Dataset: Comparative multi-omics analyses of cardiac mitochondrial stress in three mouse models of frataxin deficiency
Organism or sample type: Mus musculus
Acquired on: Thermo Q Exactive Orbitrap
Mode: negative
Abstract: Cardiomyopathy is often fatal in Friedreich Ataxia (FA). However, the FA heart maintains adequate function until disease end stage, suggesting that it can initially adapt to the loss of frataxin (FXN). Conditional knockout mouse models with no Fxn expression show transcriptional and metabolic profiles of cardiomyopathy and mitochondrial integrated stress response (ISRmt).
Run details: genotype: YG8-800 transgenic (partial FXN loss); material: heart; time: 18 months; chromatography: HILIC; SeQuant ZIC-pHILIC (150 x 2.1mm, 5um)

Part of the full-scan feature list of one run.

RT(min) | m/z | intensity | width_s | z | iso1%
12.68 | 273.038 | 5.9e4 | 11 | - | -
12.68 | 782.808 | 3.9e4 | 10 | - | -
12.68 | 252.993 | 3.5e4 | 9 | - | -
12.68 | 258.038 | 3.4e4 | 13 | - | -
12.68 | 165.067 | 2.9e4 | 152 | - | -
12.68 | 140.976 | 2.8e4 | 6 | - | -
12.68 | 152.072 | 2.6e4 | 35 | - | -
12.68 | 73.233 | 2.6e4 | 13 | - | -
12.70 | 132.946 | 2.0e5 | 18 | - | -
12.70 | 127.004 | 6.4e4 | 17 | - | -
12.70 | 184.986 | 5.0e4 | 32 | - | -
12.70 | 392.904 | 4.7e4 | 16 | - | -
12.70 | 652.756 | 4.0e4 | 14 | - | -
12.70 | 254.034 | 3.7e4 | 20 | - | -
12.70 | 386.973 | 3.6e4 | 23 | - | -
12.70 | 443.054 | 3.4e4 | 6 | - | -
12.70 | 175.946 | 3.3e4 | 25 | - | -
12.70 | 732.722 | 2.8e4 | 5 | - | -
12.73 | 96.945 | 1.1e5 | 10 | - | -
12.73 | 608.836 | 8.4e4 | 31 | - | -
12.73 | 194.876 | 7.8e4 | 10 | - | -
12.73 | 287.995 | 7.7e4 | 16 | - | -
12.73 | 141.019 | 6.8e4 | 10 | - | -
12.73 | 359.004 | 3.9e4 | 22 | - | -
12.73 | 208.054 | 3.7e4 | 67 | - | -
12.73 | 128.010 | 3.6e4 | 24 | - | -
12.75 | 190.018 | 1.5e5 | 19 | - | -
12.75 | 576.898 | 4.0e4 | 19 | - | -
12.75 | 260.125 | 2.7e4 | 10 | - | -
12.75 | 612.800 | 2.4e4 | 14 | - | -
12.77 | 454.976 | 1.9e5 | 23 | - | -
12.77 | 261.038 | 9.8e4 | 11 | - | -
12.77 | 706.813 | 4.7e4 | 20 | - | -
12.77 | 164.994 | 3.0e4 | 39 | - | -
12.77 | 414.886 | 2.7e4 | 30 | - | -
12.77 | 112.012 | 2.1e4 | 6 | - | -
12.79 | 137.940 | 1.9e5 | 26 | - | -
12.79 | 154.975 | 1.5e5 | 29 | - | -
12.79 | 359.015 | 6.1e4 | 10 | - | -
12.79 | 175.025 | 5.3e4 | 14 | - | -
12.79 | 552.953 | 4.7e4 | 22 | - | -
12.79 | 149.988 | 2.8e4 | 23 | - | -
12.79 | 166.014 | 2.6e4 | 38 | - | -
12.79 | 159.965 | 2.4e4 | 28 | - | -
12.79 | 109.000 | 2.3e4 | 31 | - | -
12.79 | 181.062 | 2.2e4 | 30 | - | -
12.79 | 185.045 | 2.1e4 | 43 | - | -
12.79 | 136.948 | 2.0e4 | 9 | - | -
12.81 | 124.004 | 1.3e5 | 389 | - | -
12.81 | 352.107 | 1.1e5 | 10 | - | -
12.81 | 405.074 | 6.7e4 | 18 | - | -
12.81 | 289.115 | 5.3e4 | 11 | - | -
12.81 | 252.952 | 5.0e4 | 24 | - | -
12.81 | 201.135 | 3.6e4 | 14 | - | -
12.81 | 177.032 | 2.9e4 | 15 | - | -
12.81 | 728.795 | 2.6e4 | 30 | - | -
12.81 | 601.987 | 2.3e4 | 10 | - | -
12.83 | 510.859 | 2.0e5 | 35 | - | -
12.83 | 96.960 | 1.1e5 | 29 | - | -
12.83 | 476.958 | 7.0e4 | 17 | - | -
12.83 | 428.856 | 4.4e4 | 36 | - | -
12.83 | 294.872 | 2.8e4 | 22 | - | -
12.83 | 560.140 | 2.2e4 | 8 | - | -
12.83 | 741.934 | 2.2e4 | 25 | - | -
12.83 | 296.982 | 2.2e4 | 18 | - | -
12.85 | 574.935 | 6.1e4 | 17 | - | -
12.85 | 314.993 | 3.1e4 | 32 | - | -
12.85 | 364.985 | 2.8e4 | 13 | - | -
12.85 | 182.009 | 2.6e4 | 108 | - | -
12.85 | 144.038 | 2.0e4 | 15 | - | -
12.87 | 170.997 | 1.7e5 | 62 | - | -
12.87 | 96.973 | 1.1e5 | 17 | - | -
12.87 | 304.991 | 4.4e4 | 26 | - | -
12.87 | 150.001 | 4.1e4 | 41 | - | -
12.87 | 177.047 | 3.2e4 | 322 | - | -
12.87 | 519.052 | 3.2e4 | 14 | - | -
12.87 | 139.938 | 3.2e4 | 23 | - | -
12.87 | 162.956 | 2.6e4 | 19 | - | -
12.87 | 205.035 | 2.6e4 | 23 | - | -
12.87 | 198.899 | 2.6e4 | 23 | - | -
12.87 | 377.033 | 2.3e4 | 8 | - | -
12.90 | 241.059 | 7.8e4 | 18 | - | -
12.90 | 198.893 | 4.7e4 | 27 | - | -
12.90 | 378.981 | 3.5e4 | 14 | - | -
12.92 | 194.900 | 9.1e4 | 25 | - | -
12.92 | 534.803 | 6.9e4 | 38 | - | -
12.92 | 160.025 | 3.3e4 | 17 | - | -
12.92 | 112.955 | 3.0e4 | 30 | - | -
12.94 | 197.895 | 2.0e5 | 26 | - | -
12.94 | 178.884 | 1.0e5 | 27 | - | -
12.94 | 629.135 | 6.8e4 | 13 | 1 | 27
12.94 | 432.856 | 5.6e4 | 33 | - | -
12.94 | 139.007 | 4.5e4 | 37 | - | -
12.94 | 714.166 | 4.1e4 | 14 | - | -
12.94 | 199.983 | 3.6e4 | 9 | - | -
12.94 | 289.017 | 2.2e4 | 5 | - | -
12.96 | 96.965 | 7.9e4 | 8 | - | -
12.96 | 394.846 | 4.5e4 | 18 | - | -
12.96 | 161.009 | 2.6e4 | 21 | - | -
12.96 | 193.953 | 2.2e4 | 26 | - | -
12.96 | 125.900 | 2.2e4 | 22 | - | -
12.96 | 157.062 | 2.0e4 | 18 | - | -
12.98 | 400.973 | 1.4e5 | 12 | - | -
12.98 | 302.996 | 1.1e5 | 12 | - | -
12.98 | 127.004 | 7.8e4 | 17 | - | -
12.98 | 387.010 | 5.4e4 | 13 | - | -
12.98 | 352.890 | 5.0e4 | 18 | - | -
12.98 | 152.996 | 3.6e4 | 57 | - | -
12.98 | 458.853 | 3.2e4 | 28 | - | -
12.98 | 119.030 | 3.0e4 | 18 | - | -
12.98 | 222.008 | 2.7e4 | 18 | - | -
12.98 | 474.812 | 2.5e4 | 17 | - | -
13.00 | 163.025 | 1.1e5 | 38 | - | -
13.00 | 289.033 | 9.8e4 | 14 | - | -
13.00 | 150.994 | 7.5e4 | 10 | - | -
13.00 | 236.902 | 6.6e4 | 26 | - | -
13.00 | 314.880 | 6.2e4 | 17 | - | -
13.00 | 274.872 | 4.6e4 | 17 | - | -
13.00 | 255.913 | 3.4e4 | 17 | - | -
13.00 | 187.986 | 3.0e4 | 30 | - | -
13.00 | 117.075 | 2.5e4 | 37 | - | -
13.00 | 158.127 | 2.2e4 | 33 | - | -
13.00 | 148.015 | 2.2e4 | 56 | - | -
13.03 | 122.025 | 2.1e5 | 31 | - | -
13.03 | 250.003 | 6.0e4 | 12 | - | -
13.03 | 195.992 | 3.3e4 | 30 | - | -
13.03 | 177.032 | 3.2e4 | 23 | - | -
13.03 | 217.046 | 2.8e4 | 7 | - | -
13.03 | 504.011 | 2.8e4 | 36 | - | -
13.03 | 354.838 | 2.3e4 | 16 | - | -
13.03 | 185.118 | 2.1e4 | 18 | - | -
13.05 | 115.040 | 2.8e5 | 129 | - | -
13.05 | 172.025 | 1.2e5 | 14 | - | -
13.05 | 532.841 | 1.2e5 | 28 | - | -
13.05 | 240.018 | 1.0e5 | 13 | - | -
13.05 | 630.818 | 6.3e4 | 31 | - | -
13.05 | 284.947 | 4.6e4 | 9 | - | -
13.05 | 436.827 | 3.2e4 | 37 | - | -
13.05 | 177.019 | 2.1e4 | 39 | - | -
13.07 | 314.019 | 2.4e5 | 21 | 1 | 16
13.07 | 242.991 | 1.8e5 | 9 | - | -
13.07 | 198.918 | 9.1e4 | 32 | - | -
13.07 | 330.879 | 3.4e4 | 38 | - | -
13.09 | 404.053 | 3.6e4 | 45 | - | -
13.09 | 232.902 | 3.0e4 | 16 | - | -
13.09 | 272.924 | 2.2e4 | 7 | - | -
13.11 | 307.985 | 1.3e5 | 10 | - | -
13.11 | 434.864 | 1.2e5 | 25 | - | -
13.11 | 454.838 | 5.3e4 | 18 | - | -
13.11 | 406.034 | 3.1e4 | 33 | - | -
13.11 | 264.973 | 3.0e4 | 8 | - | -
13.11 | 434.851 | 2.1e4 | 15 | - | -
13.11 | 189.031 | 2.1e4 | 14 | - | -
13.11 | 352.107 | 2.1e4 | 8 | - | -
13.13 | 336.887 | 1.2e5 | 19 | - | -
13.13 | 414.858 | 5.2e4 | 30 | - | -
13.13 | 412.870 | 4.1e4 | 28 | - | -
13.13 | 194.906 | 3.9e4 | 16 | - | -
13.13 | 456.846 | 3.5e4 | 13 | - | -
13.13 | 252.924 | 2.3e4 | 14 | - | -
13.13 | 276.937 | 2.2e4 | 12 | - | -
13.13 | 378.886 | 2.1e4 | 10 | - | -
13.13 | 574.797 | 2.0e4 | 13 | - | -
13.16 | 272.947 | 7.1e4 | 21 | - | -
13.16 | 356.861 | 3.3e4 | 17 | - | -
13.16 | 652.800 | 2.9e4 | 16 | - | -
13.18 | 127.003 | 7.4e4 | 15 | - | -
13.18 | 298.931 | 5.4e4 | 18 | - | -
13.18 | 308.968 | 3.4e4 | 19 | - | -
13.18 | 554.823 | 3.4e4 | 18 | - | -
13.18 | 155.071 | 2.7e4 | 336 | - | -
13.20 | 260.976 | 4.6e4 | 15 | - | -
13.20 | 119.039 | 3.1e4 | 31 | - | -
13.20 | 88.012 | 2.5e4 | 30 | - | -
13.22 | 410.880 | 2.3e4 | 9 | - | -
13.22 | 333.027 | 2.2e4 | 10 | - | -
13.22 | 128.072 | 2.2e4 | 8 | - | -
13.22 | 112.988 | 2.1e4 | 23 | - | -
13.24 | 133.022 | 2.5e5 | 9 | - | -
13.24 | 238.977 | 1.6e5 | 14 | - | -
13.24 | 132.972 | 1.3e5 | 6 | - | -
13.24 | 350.950 | 1.2e5 | 9 | - | -
13.24 | 241.012 | 8.8e4 | 10 | - | -
13.24 | 266.968 | 6.4e4 | 20 | - | -
13.24 | 338.988 | 6.2e4 | 24 | - | -
13.24 | 237.981 | 6.2e4 | 9 | - | -
13.24 | 372.932 | 5.2e4 | 9 | - | -
13.24 | 274.955 | 4.4e4 | 8 | - | -
13.24 | 470.908 | 3.6e4 | 8 | - | -
13.24 | 239.034 | 3.5e4 | 9 | - | -
13.24 | 154.997 | 3.1e4 | 11 | - | -
13.24 | 352.926 | 2.6e4 | 5 | - | -
13.24 | 148.040 | 2.5e4 | 102 | - | -
13.24 | 145.087 | 2.4e4 | 22 | - | -
13.24 | 111.028 | 2.1e4 | 8 | - | -
13.26 | 252.973 | 2.5e5 | 9 | - | -
13.26 | 289.018 | 9.8e4 | 8 | - | -
13.26 | 290.981 | 9.5e4 | 9 | - | -
13.26 | 232.939 | 8.6e4 | 13 | - | -
13.26 | 127.040 | 8.1e4 | 393 | - | -
13.26 | 267.036 | 7.4e4 | 10 | - | -
13.26 | 351.037 | 4.6e4 | 11 | - | -
13.26 | 215.018 | 3.4e4 | 10 | - | -
13.26 | 177.033 | 3.2e4 | 24 | - | -
13.26 | 686.123 | 2.3e4 | 11 | - | -
13.28 | 386.969 | 2.5e5 | 9 | 1 | 15
13.28 | 221.984 | 1.7e5 | 7 | - | -
13.28 | 72.993 | 1.3e5 | 20 | - | -
13.28 | 126.003 | 8.2e4 | 7 | - | -
13.28 | 349.022 | 6.3e4 | 11 | - | -
13.28 | 341.943 | 5.9e4 | 6 | - | -
13.28 | 138.056 | 3.9e4 | 17 | - | -
13.28 | 132.643 | 3.7e4 | 10 | - | -
13.28 | 139.040 | 3.2e4 | 325 | - | -
13.28 | 133.387 | 3.0e4 | 10 | - | -
13.28 | 167.002 | 2.9e4 | 23 | - | -
13.28 | 194.997 | 2.7e4 | 21 | - | -
13.28 | 143.021 | 2.4e4 | 40 | - | -
13.30 | 130.062 | 1.1e5 | 7 | - | -
13.30 | 268.916 | 5.1e4 | 7 | - | -
13.30 | 178.051 | 4.1e4 | 365 | - | -
13.30 | 125.900 | 2.6e4 | 14 | - | -
13.30 | 161.006 | 2.1e4 | 10 | - | -
13.32 | 145.062 | 2.9e5 | 9 | - | -
13.32 | 115.040 | 2.9e5 | 105 | - | -
13.32 | 150.056 | 3.7e4 | 321 | - | -
13.32 | 384.035 | 3.2e4 | 5 | - | -
13.32 | 482.010 | 2.7e4 | 10 | - | -
13.32 | 685.007 | 2.5e4 | 9 | - | -
13.34 | 316.954 | 1.1e5 | 15 | - | -
13.34 | 460.027 | 9.1e4 | 12 | - | -
13.34 | 115.008 | 4.9e4 | 9 | - | -
13.34 | 401.030 | 3.2e4 | 6 | - | -
13.34 | 100.012 | 2.4e4 | 16 | - | -
13.36 | 303.012 | 1.1e5 | 11 | - | -
13.36 | 723.923 | 5.7e4 | 7 | - | -
13.36 | 378.981 | 5.1e4 | 16 | - | -
13.36 | 476.958 | 4.2e4 | 12 | - | -
13.36 | 364.082 | 4.1e4 | 6 | - | -
13.36 | 701.942 | 4.0e4 | 19 | - | -
13.36 | 622.080 | 3.3e4 | 6 | - | -
13.36 | 315.958 | 2.7e4 | 15 | - | -
13.36 | 235.991 | 2.5e4 | 6 | - | -
13.39 | 535.037 | 1.5e5 | 12 | 1 | 17
13.39 | 393.044 | 1.3e5 | 10 | - | -
13.39 | 429.020 | 5.5e4 | 10 | - | -
13.39 | 454.976 | 5.3e4 | 14 | - | -
13.39 | 536.068 | 4.8e4 | 14 | - | -
13.39 | 114.999 | 3.6e4 | 9 | - | -
13.39 | 869.045 | 2.7e4 | 7 | - | -
13.39 | 97.041 | 2.5e4 | 39 | - | -
13.39 | 256.236 | 2.3e4 | 12 | - | -
13.39 | 480.982 | 2.1e4 | 14 | - | -
13.39 | 314.965 | 2.0e4 | 11 | - | -
13.41 | 519.052 | 1.8e5 | 10 | 1 | 16
13.41 | 236.988 | 7.7e4 | 21 | - | -
13.41 | 227.202 | 4.3e4 | 53 | - | -
13.41 | 341.025 | 3.5e4 | 11 | - | -
13.43 | 182.997 | 7.1e4 | 11 | - | -
13.43 | 234.941 | 6.6e4 | 16 | - | -
13.43 | 311.469 | 5.6e4 | 12 | - | -
13.43 | 124.999 | 4.3e4 | 283 | - | -
13.43 | 199.001 | 4.2e4 | 9 | - | -
13.43 | 122.033 | 4.0e4 | 320 | - | -
13.43 | 175.025 | 3.9e4 | 16 | - | -
13.43 | 119.030 | 3.8e4 | 55 | - | -
13.43 | 528.974 | 3.5e4 | 23 | - | -
13.43 | 149.988 | 2.8e4 | 155 | - | -
13.43 | 218.031 | 2.8e4 | 7 | - | -
13.43 | 109.000 | 2.2e4 | 118 | - | -
13.45 | 766.018 | 1.6e5 | 11 | 1 | 23
13.45 | 312.463 | 1.2e5 | 11 | - | -
13.45 | 358.948 | 8.6e4 | 11 | - | -
13.45 | 166.975 | 6.8e4 | 10 | - | -
13.45 | 217.003 | 6.8e4 | 24 | - | -
13.45 | 212.980 | 6.0e4 | 10 | - | -
13.45 | 416.966 | 5.2e4 | 14 | - | -
13.45 | 787.999 | 5.2e4 | 12 | - | -
13.45 | 252.992 | 4.6e4 | 14 | - | -
13.45 | 546.502 | 4.2e4 | 6 | - | -
13.45 | 247.166 | 3.9e4 | 15 | - | -
13.45 | 96.960 | 3.8e4 | 29 | - | -
13.45 | 781.461 | 3.6e4 | 12 | - | -
13.45 | 393.490 | 3.5e4 | 5 | - | -
13.45 | 100.961 | 3.0e4 | 99 | - | -
13.45 | 96.966 | 2.6e4 | 16 | - | -
13.45 | 587.030 | 2.6e4 | 10 | - | -
13.45 | 885.972 | 2.5e4 | 9 | - | -
13.45 | 246.968 | 2.0e4 | 6 | - | -
13.47 | 516.972 | 2.4e5 | 12 | 2 | 59
13.47 | 264.474 | 2.3e5 | 15 | - | -
13.47 | 170.997 | 1.7e5 | 29 | - | -
13.47 | 467.044 | 5.6e4 | 10 | - | -
13.47 | 770.471 | 4.0e4 | 9 | - | -
13.47 | 356.990 | 2.8e4 | 6 | - | -
13.47 | 830.450 | 2.6e4 | 14 | - | -
13.47 | 163.015 | 2.5e4 | 133 | - | -
13.47 | 192.103 | 2.3e4 | 103 | - | -
13.47 | 111.045 | 2.2e4 | 47 | - | -
13.47 | 543.944 | 2.1e4 | 14 | - | -
13.49 | 294.484 | 1.4e5 | 12 | 2 | 23
13.49 | 296.008 | 1.0e5 | 35 | - | -
13.49 | 565.958 | 7.2e4 | 15 | 1 | 41
13.49 | 250.973 | 6.9e4 | 10 | - | -
13.49 | 387.081 | 5.1e4 | 12 | - | -
13.49 | 126.499 | 5.0e4 | 14 | - | -
13.49 | 281.463 | 4.6e4 | 17 | - | -
13.49 | 256.902 | 3.8e4 | 10 | - | -
13.49 | 663.024 | 2.8e4 | 14 | - | -
13.49 | 505.688 | 2.7e4 | 7 | - | -
13.49 | 264.976 | 2.5e4 | 11 | - | -
13.49 | 577.946 | 2.4e4 | 11 | - | -
13.49 | 566.462 | 2.3e4 | 10 | - | -
13.49 | 315.022 | 2.3e4 | 23 | - | -
13.49 | 143.021 | 2.1e4 | 7 | - | -
13.49 | 528.464 | 2.1e4 | 12 | - | -
13.51 | 349.054 | 8.5e4 | 12 | - | -
13.51 | 127.003 | 7.5e4 | 19 | - | -
13.51 | 158.924 | 5.0e4 | 20 | - | -
13.51 | 583.966 | 4.5e4 | 14 | - | -
13.51 | 177.004 | 3.9e4 | 17 | - | -
13.51 | 609.961 | 3.7e4 | 26 | - | -
13.51 | 144.045 | 3.3e4 | 318 | - | -
13.51 | 547.957 | 2.8e4 | 24 | - | -
13.51 | 316.034 | 2.6e4 | 14 | - | -
13.51 | 626.935 | 2.5e4 | 15 | - | -
13.51 | 382.550 | 2.1e4 | 20 | - | -
13.51 | 196.025 | 2.1e4 | 41 | - | -
13.53 | 274.003 | 1.1e5 | 12 | - | -
13.53 | 139.007 | 3.8e4 | 20 | - | -
13.53 | 150.001 | 3.8e4 | 9 | - | -
13.53 | 298.913 | 3.3e4 | 11 | - | -
13.53 | 189.004 | 3.0e4 | 5 | - | -
13.53 | 163.004 | 2.4e4 | 49 | - | -
13.53 | 76.012 | 2.4e4 | 57 | - | -
13.55 | 130.087 | 2.6e5 | 344 | - | -
13.55 | 136.964 | 2.4e5 | 83 | - | -
13.55 | 137.940 | 3.6e4 | 31 | - | -
13.55 | 139.999 | 3.3e4 | 203 | - | -
13.55 | 485.102 | 3.1e4 | 9 | - | -
13.55 | 432.558 | 2.4e4 | 11 | - | -
13.55 | 178.014 | 2.2e4 | 13 | - | -
13.55 | 307.007 | 2.1e4 | 19 | - | -
13.57 | 625.948 | 2.2e5 | 30 | 1 | 9
13.57 | 135.024 | 4.8e4 | 9 | - | -
13.57 | 576.952 | 4.4e4 | 19 | 2 | 56
13.57 | 549.952 | 3.9e4 | 19 | - | -
13.57 | 645.921 | 2.9e4 | 20 | - | -
13.57 | 745.904 | 2.5e4 | 23 | - | -
13.57 | 256.236 | 2.0e4 | 8 | - | -
13.59 | 165.019 | 9.3e4 | 21 | - | -
13.59 | 208.028 | 7.6e4 | 11 | - | -
13.59 | 542.928 | 5.7e4 | 13 | - | -
13.59 | 587.941 | 2.4e4 | 16 | - | -
13.59 | 627.928 | 2.3e4 | 16 | - | -
13.59 | 862.025 | 2.3e4 | 9 | - | -
13.61 | 500.972 | 2.5e5 | 10 | 1 | 11
13.61 | 480.972 | 1.4e5 | 10 | 1 | 16
13.61 | 647.927 | 5.8e4 | 23 | - | -
13.61 | 723.920 | 5.7e4 | 21 | - | -
13.61 | 262.003 | 5.6e4 | 13 | - | -
13.61 | 909.990 | 2.8e4 | 9 | - | -
13.61 | 523.998 | 2.1e4 | 15 | - | -
13.61 | 97.029 | 2.1e4 | 27 | - | -
13.63 | 254.913 | 2.7e5 | 23 | - | -
13.63 | 840.044 | 8.8e4 | 10 | 1 | 26
13.63 | 135.025 | 6.8e4 | 10 | - | -
13.63 | 424.977 | 5.5e4 | 13 | - | -
13.63 | 620.930 | 2.0e4 | 10 | - | -
13.63 | 166.994 | 2.0e4 | 6 | - | -
13.66 | 522.954 | 3.5e4 | 11 | - | -
13.66 | 620.021 | 2.7e4 | 11 | - | -
13.66 | 764.050 | 2.6e4 | 10 | - | -
13.66 | 625.186 | 2.2e4 | 10 | - | -
13.68 | 346.947 | 9.4e4 | 18 | - | -
13.68 | 304.982 | 6.4e4 | 14 | - | -
13.68 | 564.063 | 4.3e4 | 9 | - | -
13.68 | 318.094 | 2.5e4 | 6 | - | -
13.68 | 431.097 | 2.5e4 | 13 | - | -
13.68 | 201.113 | 2.0e4 | 18 | - | -
13.70 | 390.954 | 8.8e4 | 15 | - | -
13.72 | 423.022 | 2.2e5 | 9 | 1 | 16
13.72 | 415.036 | 1.3e5 | 10 | - | -
13.72 | 328.937 | 8.5e4 | 15 | - | -
13.72 | 306.940 | 6.3e4 | 12 | - | -
13.72 | 304.991 | 5.8e4 | 14 | - | -
13.72 | 422.026 | 5.3e4 | 9 | - | -
13.72 | 138.031 | 3.3e4 | 93 | - | -
13.72 | 364.958 | 2.4e4 | 13 | - | -
13.74 | 344.986 | 1.0e5 | 14 | - | -
13.74 | 127.004 | 7.3e4 | 14 | - | -
13.74 | 388.966 | 6.1e4 | 14 | - | -
13.74 | 228.996 | 4.6e4 | 12 | - | -
13.74 | 236.903 | 3.6e4 | 29 | - | -
13.74 | 326.973 | 3.5e4 | 12 | - | -
13.76 | 135.025 | 8.5e4 | 15 | - | -
13.76 | 157.087 | 7.8e4 | 457 | - | -
13.76 | 310.988 | 6.7e4 | 18 | - | -
13.76 | 207.005 | 3.6e4 | 17 | - | -
13.76 | 154.982 | 3.0e4 | 14 | - | -
